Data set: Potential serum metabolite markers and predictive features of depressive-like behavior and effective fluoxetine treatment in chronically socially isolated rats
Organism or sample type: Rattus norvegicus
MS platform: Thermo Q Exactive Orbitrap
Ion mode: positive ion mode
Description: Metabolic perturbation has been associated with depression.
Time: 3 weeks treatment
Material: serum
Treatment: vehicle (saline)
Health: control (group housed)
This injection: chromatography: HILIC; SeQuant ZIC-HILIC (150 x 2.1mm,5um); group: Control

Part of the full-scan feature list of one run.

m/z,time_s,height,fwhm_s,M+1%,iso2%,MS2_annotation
92.1100,531,1.3e7,10,-,-,
87.0996,531,6.7e6,13,-,-,
785.6507,531,5.1e6,13,49,-,
148.0965,531,3.0e6,13,-,-,
799.6668,531,2.7e6,13,48,-,C46H91N2O6P [M+H]+
809.6510,531,2.7e6,13,53,-,
138.1154,531,2.5e6,13,-,-,
147.1206,531,1.9e6,13,-,-,
83.0602,534,1.4e8,33,0,-,
81.0446,534,6.8e6,46,-,-,C4H5N2+
731.6040,534,4.5e6,10,44,12,
787.6663,534,3.8e6,13,49,13,
95.0602,534,2.6e6,23,-,-,
729.5884,534,2.3e6,13,50,-,
801.6816,534,2.2e6,20,56,14,
262.1642,534,2.1e6,13,-,-,
188.0703,537,4.5e8,10,12,-,
205.0968,537,3.9e8,10,12,-,Tryptophan; C11H12N2O2 [M+H]+
703.5738,537,9.8e7,13,43,-,
146.0598,537,4.0e7,10,-,-,C9H8NO+
126.0660,537,3.2e7,13,-,-,
118.0649,537,2.7e7,10,9,-,C8H8N+
144.0805,537,2.4e7,10,-,-,C10H10N+
258.1078,537,2.2e7,13,-,-,
159.0914,537,1.9e7,10,-,-,C10H11N2+
132.0806,537,1.4e7,10,-,-,
701.5577,537,9.9e6,13,44,-,SM 34:2;O2; C39H77N2O6P [M+H]+
170.0597,537,9.2e6,10,-,-,
141.0656,537,4.1e6,20,-,-,
238.0987,537,3.9e6,69,-,-,Ketamine; C13H16ClNO [M+H]+
689.5575,537,3.4e6,13,-,-,
203.1387,537,3.3e6,10,-,-,
706.5843,537,1.8e6,13,-,-,
171.1125,541,1.2e7,13,-,-,
106.0861,541,3.3e6,13,-,-,
608.4641,541,1.8e6,13,-,-,
570.3546,544,1.6e7,13,35,-,
568.3386,544,1.5e7,13,36,-,LPC 22:6; C30H50NO7P [M+H]+
184.0730,544,6.3e6,13,7,-,C5H15NO4P+
572.3704,544,5.9e6,13,-,-,
550.3859,544,4.5e6,13,37,-,
100.0755,544,2.7e6,27,-,-,
552.4015,544,2.0e6,13,-,-,
524.3708,547,2.5e8,13,29,5,LPC 18:0; C26H54NO7P [M+H]+
544.3395,547,2.0e8,17,32,-,LPC 20:4; C28H50NO7P [M+H]+
83.0603,547,1.2e8,17,-,-,
522.3553,547,9.6e7,17,30,-,LPC 18:1; C26H52NO7P [M+H]+
546.3536,547,1.4e7,13,30,-,
548.3708,547,5.1e6,13,31,-,
538.3859,547,4.6e6,13,31,-,LPC 19:0; C27H56NO7P [M+H]+
60.5926,547,3.3e6,10,-,-,
520.3396,551,2.2e8,13,30,-,LPC 18:2; C26H50NO7P [M+H]+
510.3548,551,1.5e7,13,30,5,
508.3392,551,1.8e6,17,32,-,
496.3398,554,7.1e8,13,27,5,LPC 16:0; C24H50NO7P [M+H]+
150.0582,554,9.3e7,10,6,4,Methionine; C5H11NO2S [M+H]+
156.0719,554,1.6e7,10,-,-,
133.0317,554,1.5e7,10,6,-,C5H9O2S+
104.0527,554,3.9e6,10,-,-,C4H10NS+
124.0832,554,2.1e6,13,-,-,
518.3231,554,2.1e6,20,30,-,C26H49NO7P+
494.3239,557,3.6e7,13,29,-,
482.3239,557,2.2e7,13,27,5,
83.0602,561,1.4e8,39,-,-,
468.3081,561,5.7e7,13,25,4,LPC 14:0; C22H46NO7P [M+H]+
508.3754,561,1.6e7,10,29,-,
81.0447,561,6.3e6,13,-,-,
560.3338,561,4.4e6,13,24,-,
510.3922,561,3.6e6,10,-,-,
229.1543,561,2.8e6,10,-,-,C11H21N2O3+
95.0603,561,2.6e6,23,-,-,C5H7N2+
160.0755,564,3.9e7,10,-,-,
177.1020,564,1.1e7,10,-,-,
271.1395,564,3.3e6,10,-,-,C11H19N4O4+
186.1122,564,2.0e6,13,-,-,
482.3599,567,2.4e7,10,27,-,
141.0656,567,3.3e6,10,-,-,
536.3336,567,3.2e6,13,31,-,
120.1017,567,1.7e6,16,-,-,
112.0503,570,7.8e7,13,5,-,
244.0921,570,4.1e7,13,10,-,
100.0755,570,3.7e6,26,-,-,
162.1121,574,8.7e8,13,7,1,C7H16NO3+
72.0806,574,5.0e7,10,4,-,
198.0967,574,2.0e7,16,6,1,
163.1093,574,3.0e6,13,-,-,
118.0911,574,2.0e6,13,-,-,
118.0860,577,6.1e8,13,5,-,
72.0807,577,1.2e8,10,2,-,
124.0998,577,3.8e7,13,-,-,
148.0965,577,9.4e6,13,-,-,Hydroxyisoleucine; C6H13NO3 [M+H]+
298.1487,577,4.8e6,13,-,-,
167.0481,577,3.1e6,10,-,-,C4H11N2O3S+
96.0806,577,2.5e6,13,-,-,C6H10N+
119.0832,577,2.2e6,13,-,-,
159.1125,577,1.9e6,19,-,-,
132.1016,580,1.5e7,13,6,-,C6H14NO2+
261.1437,580,8.2e6,13,13,-,C11H21N2O5+
130.0860,580,5.8e6,10,6,-,
77.0910,580,3.7e6,16,-,-,
141.1131,580,3.3e6,10,-,-,
294.1537,580,3.0e6,16,15,-,C12H24NO7+
122.0710,580,2.6e6,19,-,-,C6H8N3+
158.1173,583,6.3e8,13,9,-,
81.0446,583,7.9e6,32,-,-,
157.0969,583,3.3e6,16,12,-,C7H13N2O2+
95.0602,590,3.0e6,45,-,-,C5H7N2+
131.0813,593,7.2e6,16,5,-,C5H11N2O2+
144.1017,600,4.6e8,13,0,-,
145.1050,600,3.4e7,13,3,-,
711.0681,600,9.8e6,20,11,-,
715.0620,600,9.2e6,20,8,-,
287.1956,600,7.4e6,13,-,-,
338.0492,600,2.2e6,23,-,-,
182.0809,603,1.1e8,13,10,-,
136.0755,603,4.0e7,13,8,-,C8H10NO+
261.1802,603,2.6e7,13,12,-,C12H25N2O4+
165.0543,603,2.0e7,13,10,-,C9H9O3+
123.0437,603,1.9e7,13,8,-,
192.1079,603,1.4e7,13,-,-,
119.0488,603,9.0e6,13,-,-,
147.0437,603,7.6e6,13,10,-,C9H7O2+
118.0815,603,7.1e6,19,-,-,
119.0832,603,5.2e6,13,3,-,
145.0991,603,5.0e6,13,-,-,
118.0654,603,3.4e6,10,-,-,
118.0795,603,2.9e6,16,-,-,
174.0845,603,2.5e6,13,-,-,
118.0929,603,2.2e6,16,17,87,
130.0674,603,2.0e6,13,-,-,
118.0860,606,1.4e9,16,0,-,
235.1647,606,1.1e8,13,10,1,
119.0893,606,8.0e7,16,2,-,
198.0968,606,1.8e7,13,-,-,
255.1331,606,1.7e6,9,-,-,
138.0547,609,9.6e7,13,8,-,
257.1464,609,3.6e6,13,-,-,C10H22N2NaO4+
140.0679,609,3.1e6,16,-,-,
70.0651,612,3.0e7,10,8,-,
116.0705,615,7.2e8,13,0,-,C5H10NO2+
70.0651,615,5.4e7,10,5,-,
122.0842,615,4.1e7,13,-,-,
117.0738,615,4.0e7,13,3,-,
231.1334,615,2.8e6,10,-,-,C10H19N2O4+
104.0699,615,1.8e6,13,-,-,
81.0446,619,7.6e6,23,-,-,C4H5N2+
160.0965,619,3.5e6,13,-,-,
177.1343,619,1.8e6,16,6,-,
100.0755,622,3.0e6,49,-,-,
105.0738,622,2.8e6,13,8,-,
60.0558,622,2.6e6,13,-,-,
83.0603,625,7.5e7,27,-,-,
62.0602,625,3.8e6,10,-,-,
95.0602,625,3.0e6,36,-,-,C5H7N2+
104.1068,625,1.7e6,27,5,-,C5H14NO+
81.0446,629,7.7e6,40,4,-,C4H5N2+
86.9085,629,3.1e6,13,-,-,
141.1132,629,2.1e6,20,6,-,
156.0419,632,5.5e6,13,5,7,
162.1122,632,5.0e6,13,-,-,C7H16NO3+
122.9243,642,6.0e7,13,-,-,
79.9896,642,5.3e7,10,2,9,
290.8465,642,3.8e7,13,-,-,
206.8855,642,2.7e7,13,-,-,
292.8445,642,1.1e7,13,-,-,
458.7691,642,1.1e7,13,-,-,
124.9224,642,9.2e6,13,-,-,
542.7304,642,8.1e6,13,-,-,
374.8077,642,7.5e6,13,-,-,
208.8836,642,6.1e6,13,-,-,
460.7670,642,4.4e6,10,-,-,
544.7284,642,3.7e6,13,-,-,
376.8055,642,2.5e6,10,-,-,
710.6524,642,2.4e6,10,-,-,
628.6895,642,2.4e6,10,-,-,
79.9896,645,3.5e7,20,3,13,
200.0679,645,2.5e7,10,8,7,C7H15KNO3+
100.0755,649,1.9e6,23,-,-,
162.1184,652,7.6e6,16,7,85,
323.2167,652,4.2e6,16,-,-,
103.0388,652,2.0e6,16,5,-,
162.1122,655,1.3e9,16,8,-,C7H16NO3+
83.0602,655,9.4e7,20,0,-,
163.1095,655,4.9e6,16,8,-,
117.0656,655,2.8e6,13,-,-,C4H9N2O2+
95.0602,655,2.8e6,16,7,-,C5H7N2+
247.1394,655,2.6e6,10,-,-,C9H19N4O4+
265.1110,658,3.2e6,33,12,4,Thiamine; C12H17N4OS [M]+
189.1229,658,2.5e6,10,-,-,
157.0971,662,2.5e7,10,-,-,
74.0963,662,2.0e6,30,5,-,
83.0603,665,9.3e7,20,-,-,
81.0447,665,7.7e6,23,-,-,
143.0813,665,4.3e6,13,-,-,
241.1541,665,1.9e6,20,12,-,
64.0158,665,1.7e6,20,-,-,
126.0218,668,1.1e8,10,-,-,C2H8NO3S+
132.0653,668,1.4e7,10,-,-,
169.9856,672,6.1e7,10,-,-,
148.0037,672,2.6e7,13,-,-,
229.1542,672,1.7e7,26,12,-,C11H21N2O3+
219.1335,672,4.8e6,13,-,-,
226.9511,678,2.3e8,36,4,1,
105.0422,678,2.0e8,36,5,-,
362.9256,678,6.8e7,36,5,2,
430.9131,678,6.3e7,36,7,-,
90.0548,678,5.2e7,13,1,-,
164.0291,678,4.8e7,13,4,-,
294.9383,678,4.8e7,36,5,1,
498.9005,678,4.4e7,39,-,-,
134.0186,678,4.1e7,13,-,-,
566.8876,678,3.4e7,36,-,-,
269.9930,678,2.4e7,13,-,-,
300.0034,678,1.6e7,13,-,-,
473.9550,678,8.4e6,13,-,-,
120.0653,678,7.7e6,10,3,-,C4H10NO3+
405.9675,678,7.1e6,13,-,-,
240.9666,678,6.3e6,39,-,-,
541.9424,678,6.0e6,10,-,-,
337.9802,678,5.4e6,13,-,-,
367.9907,678,4.9e6,13,-,-,
609.9293,678,4.7e6,10,-,-,
435.9780,678,4.6e6,13,-,-,
232.0163,678,4.5e6,13,-,-,
503.9653,678,4.5e6,13,-,-,
444.9285,678,4.0e6,39,-,-,
376.9411,678,3.8e6,39,8,-,
571.9527,678,3.6e6,10,-,-,
677.9166,678,3.5e6,10,-,-,
202.0058,678,3.0e6,13,-,-,
813.8906,678,2.8e6,10,-,-,
135.0026,678,2.7e6,42,-,-,
172.9795,678,2.7e6,39,-,-,
745.9036,678,2.6e6,10,-,-,
308.9538,678,2.4e6,39,-,-,
169.0395,678,1.9e6,13,-,-,
64.0159,681,2.9e8,20,3,-,
159.9672,681,2.3e6,32,-,-,
132.0767,685,1.8e8,10,4,-,C4H10N3O2+
154.0585,685,3.9e7,10,-,-,
176.0404,685,2.9e7,13,4,-,
136.0480,685,2.0e7,10,-,-,
312.0147,685,6.0e6,13,-,-,
219.0712,685,3.0e6,13,-,-,
197.0894,685,2.6e6,13,9,-,
64.0177,685,2.6e6,32,-,-,
64.0159,688,2.5e8,29,3,-,
634.8748,694,2.6e7,36,-,-,
702.8619,694,1.7e7,36,11,-,
770.8491,694,1.2e7,32,-,-,
838.8364,694,9.3e6,32,15,5,
804.8429,694,3.9e6,29,11,-,
499.9037,694,3.2e6,39,-,-,
736.8558,694,3.0e6,29,12,-,
668.8684,694,2.9e6,29,10,-,
567.8909,694,2.7e6,36,-,-,
648.8904,694,2.0e6,36,11,-,
872.8300,694,2.0e6,29,17,-,
90.9766,701,9.2e7,23,-,-,
64.0159,704,1.5e8,23,-,-,
83.0603,704,6.5e7,19,-,-,
214.0059,704,1.4e7,13,-,-,
192.0240,704,1.2e7,13,5,-,
281.9930,704,1.0e7,13,6,-,
173.0295,704,7.8e6,10,-,-,
148.0602,704,7.2e6,13,-,-,C5H9NO4 [M+H]+
417.9677,704,4.8e6,13,-,-,
349.9803,704,4.7e6,13,-,-,
485.9552,704,3.9e6,13,-,-,
553.9424,704,2.7e6,13,-,-,
621.9293,704,2.1e6,13,-,-,
689.9166,704,1.7e6,13,-,-,
64.0159,707,1.0e8,20,-,-,
327.0145,717,1.5e7,13,7,-,
259.0272,717,1.3e7,13,6,-,
427.0780,717,6.6e6,10,-,-,
395.0019,717,6.2e6,13,-,-,
462.9892,717,3.3e6,10,-,-,
252.0772,717,2.3e6,13,-,-,
230.0953,717,1.7e6,13,-,-,
147.0762,720,2.2e8,13,6,1,Glutamine; C5H10N2O3 [M+H]+
130.0498,720,1.5e8,13,6,-,
191.0401,720,1.2e8,13,5,1,
83.0603,720,7.4e7,26,-,-,
359.0906,720,1.8e7,13,-,-,
84.0443,720,1.3e7,13,4,-,C4H6NO+
76.0392,720,1.1e7,10,4,-,
171.0761,720,1.0e7,13,-,-,
132.1017,720,2.4e6,42,8,-,C6H14NO2+
148.0732,720,1.8e6,13,-,-,
152.0316,720,1.8e6,13,-,-,
188.0349,724,4.2e6,16,5,-,
120.0031,724,3.4e6,13,-,-,
210.0168,724,2.4e6,13,6,-,
166.0530,727,8.1e6,13,6,4,Methionine sulfoxide; C5H11NO3S [M+H]+
106.0482,727,3.5e6,16,-,-,
177.0244,730,5.0e6,13,-,-,
118.0861,730,4.0e6,92,-,-,
88.0392,730,2.1e6,10,5,-,
106.0498,733,8.4e7,13,3,1,
133.0606,733,2.7e7,13,4,-,
212.1003,733,7.2e6,13,-,-,
150.0136,733,6.1e6,13,3,-,
190.1184,733,5.1e6,13,-,-,
110.0568,733,4.0e6,13,-,-,
60.0446,733,2.8e6,13,-,-,
155.0425,733,2.4e6,13,-,-,
173.0918,733,1.7e6,13,-,-,C7H13N2O3+
83.0603,736,6.3e7,30,-,-,
134.0446,740,4.6e6,13,4,-,C4H7NO4 [M+H]+
132.1018,740,2.7e6,69,-,-,C6H14NO2+
90.0549,743,2.7e6,17,-,-,
90.0549,753,2.5e6,50,-,-,
229.1180,753,1.7e6,13,11,-,
205.0816,760,4.6e6,13,7,-,Glutamylglycine; C7H12N2O5 [M+H]+
176.1027,766,8.1e7,13,7,1,Citrulline; C6H13N3O3 [M+H]+
83.0603,766,7.6e7,23,-,-,
159.0762,766,5.5e7,13,6,-,
198.0846,766,2.3e7,13,7,-,
122.0810,766,1.0e7,13,-,-,
116.0705,766,3.5e6,76,6,-,C5H10NO2+
351.1977,766,2.2e6,10,-,-,C12H27N6O6+
70.0651,766,1.7e6,13,4,-,
81.0447,770,7.0e6,47,4,1,
100.0756,770,3.0e6,43,-,-,
95.0603,770,2.7e6,123,-,-,C5H7N2+
276.1185,783,8.3e6,13,10,-,C10H18N3O6+
403.2292,783,2.1e6,13,17,-,C16H31N6O6+
100.0755,786,2.9e6,17,-,-,
255.0641,803,2.5e6,10,-,-,
100.0756,823,2.9e6,37,-,-,
118.0861,823,2.5e6,163,-,-,C5H12NO2+
90.0549,823,1.6e6,30,-,-,
182.9849,833,6.8e6,13,4,6,
245.1856,833,3.8e6,13,12,-,C12H25N2O3+
197.0005,833,2.2e6,13,-,-,
144.9819,833,1.8e6,30,-,-,
258.1097,837,3.0e8,17,9,1,C8H21NO6P+
537.1940,837,1.4e7,17,16,3,C16H40N2NaO12P2+
515.2121,837,1.2e7,13,16,3,C16H41N2O12P2+
184.0730,837,3.4e6,17,4,-,C5H15NO4P+
104.1068,837,2.8e6,23,8,-,C5H14NO+
794.2957,837,2.0e6,13,28,-,
132.1017,837,1.9e6,44,-,-,C6H14NO2+
83.0602,840,9.4e7,37,5,-,
280.0914,840,2.6e7,20,8,1,Glycero-3-phosphocholine; C8H20NO6P [M+Na]+
258.0989,840,2.3e6,17,-,-,
83.0603,843,9.1e7,50,5,-,
81.0447,843,6.3e6,67,-,-,
95.0602,847,2.5e6,63,-,-,C5H7N2+
132.1017,850,1.7e6,53,-,-,C6H14NO2+
100.0755,857,3.2e6,33,-,-,
74.0965,863,1.7e6,23,-,-,
245.1855,870,5.9e6,17,13,-,C12H25N2O3+
74.0964,870,2.2e6,17,-,-,
81.0447,873,6.0e6,30,5,-,
100.0756,873,3.2e6,17,-,-,
100.0756,883,3.2e6,13,-,-,
151.0351,886,2.7e6,23,-,-,
83.0603,890,6.5e7,40,-,-,
203.1500,893,1.3e7,23,8,-,C8H18N4O2 [M+H]+
151.0351,906,3.5e6,20,4,13,
74.0964,906,2.3e6,26,-,-,
100.0755,916,3.4e6,13,-,-,
188.1391,920,3.1e7,13,9,-,NIL; C8H17N3O2 [M+H]+
81.0447,920,5.9e6,56,-,-,C4H5N2+
241.0306,920,1.6e6,13,-,-,C6H13N2O4S2+
189.1344,926,1.8e6,13,7,-,
100.0756,936,6.2e6,17,-,-,C5H10NO+
174.1234,946,5.0e6,13,7,-,
81.0447,946,4.8e6,23,-,-,
203.1387,949,1.7e6,13,10,-,C9H19N2O3+
170.0921,953,1.6e7,16,8,-,
84.0636,953,3.2e6,16,-,-,
189.1343,956,7.0e6,23,8,-,C7H17N4O2+
124.0867,956,3.7e6,16,7,-,C6H10N3+
95.0602,956,2.1e6,23,-,-,
123.0853,956,1.8e6,285,-,-,
74.0963,959,2.4e6,36,-,-,
156.0765,969,1.7e8,13,7,-,
83.0603,969,7.2e7,56,5,-,
110.0711,969,4.4e7,13,6,-,
165.0876,969,3.5e7,13,-,-,
118.0789,969,1.2e7,13,-,-,
178.0583,969,4.1e6,16,9,1,
161.1282,982,1.0e7,13,8,-,N-Methyllysine; C7H16N2O2 [M+H]+
130.0861,982,2.0e6,13,6,-,C6H12NO2+
83.0603,986,6.7e7,26,-,-,
175.1435,986,8.2e6,13,9,-,C8H19N2O2+
175.1189,989,3.1e8,13,7,-,C6H15N4O2+
185.1269,989,1.6e7,13,-,-,
349.2298,989,7.2e6,13,12,2,C12H29N8O4+
130.0974,989,5.1e6,13,5,-,
176.1161,989,4.8e6,13,6,-,
158.0923,989,4.5e6,13,6,-,C6H12N3O2+
116.0705,989,3.6e6,20,-,-,C5H10NO2+
197.1006,989,2.5e6,16,5,-,
170.0922,999,3.6e7,13,8,-,C7H12N3O2+
191.1387,999,4.9e6,13,8,-,C8H19N2O3+
74.0963,1002,2.4e6,39,-,-,
